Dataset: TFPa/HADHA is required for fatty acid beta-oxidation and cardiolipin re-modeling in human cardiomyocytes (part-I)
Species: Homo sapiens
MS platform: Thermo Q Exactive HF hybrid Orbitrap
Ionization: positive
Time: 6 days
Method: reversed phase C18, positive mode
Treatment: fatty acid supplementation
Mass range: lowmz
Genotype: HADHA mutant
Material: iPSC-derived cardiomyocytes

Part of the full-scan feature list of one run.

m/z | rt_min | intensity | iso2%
939.910 | 10.91 | 9.2e5 | 24
868.826 | 10.91 | 4.5e5 | -
950.765 | 10.91 | 3.7e5 | -
1010.910 | 10.91 | 3.5e5 | -
130.165 | 10.91 | 3.3e5 | -
985.898 | 10.91 | 3.0e5 | -
198.177 | 10.91 | 2.9e5 | -
304.212 | 10.91 | 2.7e5 | -
1017.763 | 10.91 | 2.4e5 | -
996.892 | 10.91 | 2.3e5 | -
238.959 | 10.91 | 2.2e5 | -
870.759 | 10.91 | 2.1e5 | -
890.817 | 10.92 | 1.7e6 | 26
982.871 | 10.92 | 1.6e6 | -
834.791 | 10.92 | 1.3e6 | 19
975.777 | 10.92 | 5.2e5 | 35
953.926 | 10.92 | 4.7e5 | -
532.439 | 10.92 | 3.1e5 | -
897.861 | 10.92 | 2.4e5 | -
1001.922 | 10.92 | 2.1e5 | -
1019.763 | 10.92 | 1.9e5 | -
537.524 | 10.92 | 1.9e5 | -
214.102 | 10.93 | 9.3e5 | -
210.313 | 10.93 | 2.0e5 | -
217.968 | 10.93 | 1.9e5 | -
860.806 | 10.94 | 8.1e5 | 28
865.761 | 10.94 | 3.7e5 | -
895.772 | 10.94 | 3.6e5 | -
214.071 | 10.94 | 3.1e5 | -
869.757 | 10.94 | 2.7e5 | -
904.871 | 10.94 | 1.7e5 | -
985.819 | 10.95 | 1.1e6 | 28
916.832 | 10.95 | 7.1e5 | -
839.746 | 10.95 | 3.9e5 | -
1050.942 | 10.95 | 3.2e5 | -
149.016 | 10.95 | 2.8e5 | -
138.091 | 10.95 | 2.3e5 | -
196.159 | 10.95 | 1.9e5 | -
1064.958 | 10.95 | 1.8e5 | -
227.206 | 10.95 | 2.2e5 | -
464.373 | 10.96 | 3.4e5 | -
325.220 | 10.96 | 3.0e5 | -
750.558 | 10.96 | 2.5e5 | -
921.788 | 10.96 | 2.0e5 | -
370.355 | 10.96 | 1.7e5 | -
973.898 | 10.97 | 4.0e5 | -
436.342 | 10.97 | 3.3e5 | -
987.913 | 10.97 | 3.3e5 | -
239.225 | 10.97 | 1.7e5 | -
144.175 | 10.97 | 8.7e5 | -
950.765 | 10.97 | 2.5e5 | -
432.238 | 10.97 | 1.9e5 | -
130.161 | 10.98 | 7.4e5 | -
338.233 | 10.98 | 6.6e5 | -
279.145 | 10.98 | 4.6e5 | -
283.274 | 10.98 | 3.9e5 | -
200.192 | 10.98 | 1.7e5 | -
907.773 | 10.99 | 1.9e6 | -
414.269 | 10.99 | 5.3e5 | -
910.823 | 10.99 | 4.3e5 | -
738.734 | 10.99 | 4.2e5 | -
226.951 | 10.99 | 4.0e5 | -
932.848 | 10.99 | 2.2e5 | -
915.777 | 10.99 | 1.8e5 | -
371.316 | 10.99 | 1.7e5 | -
369.352 | 11.00 | 3.8e5 | -
192.074 | 11.00 | 2.1e5 | -
885.810 | 11.00 | 2.1e5 | -
338.342 | 11.00 | 2.0e5 | -
225.209 | 11.00 | 5.3e5 | -
124.087 | 11.00 | 3.5e5 | -
166.098 | 11.00 | 2.4e5 | -
214.080 | 11.01 | 1.2e6 | -
194.118 | 11.01 | 2.0e5 | -
196.159 | 11.01 | 2.0e5 | -
217.969 | 11.01 | 1.8e5 | -
158.964 | 11.01 | 1.6e5 | -
353.252 | 11.02 | 2.6e5 | -
130.153 | 11.02 | 2.5e5 | -
1011.835 | 11.02 | 1.1e6 | -
1008.886 | 11.02 | 9.5e5 | -
216.923 | 11.02 | 5.9e5 | -
323.196 | 11.02 | 5.3e5 | -
213.191 | 11.02 | 2.7e5 | -
891.776 | 11.02 | 2.4e5 | -
450.358 | 11.02 | 1.8e5 | -
218.920 | 11.02 | 1.8e5 | -
1090.973 | 11.02 | 1.6e5 | -
130.162 | 11.03 | 6.5e5 | -
435.322 | 11.03 | 2.4e5 | -
142.996 | 11.03 | 1.8e5 | -
413.266 | 11.04 | 1.9e6 | -
279.141 | 11.04 | 4.1e5 | -
579.293 | 11.04 | 2.2e5 | -
1076.959 | 11.04 | 2.0e5 | -
279.152 | 11.05 | 7.0e5 | -
317.115 | 11.05 | 3.8e5 | -
947.803 | 11.06 | 2.2e5 | -
371.240 | 11.06 | 1.8e5 | -
917.791 | 11.06 | 2.7e5 | -
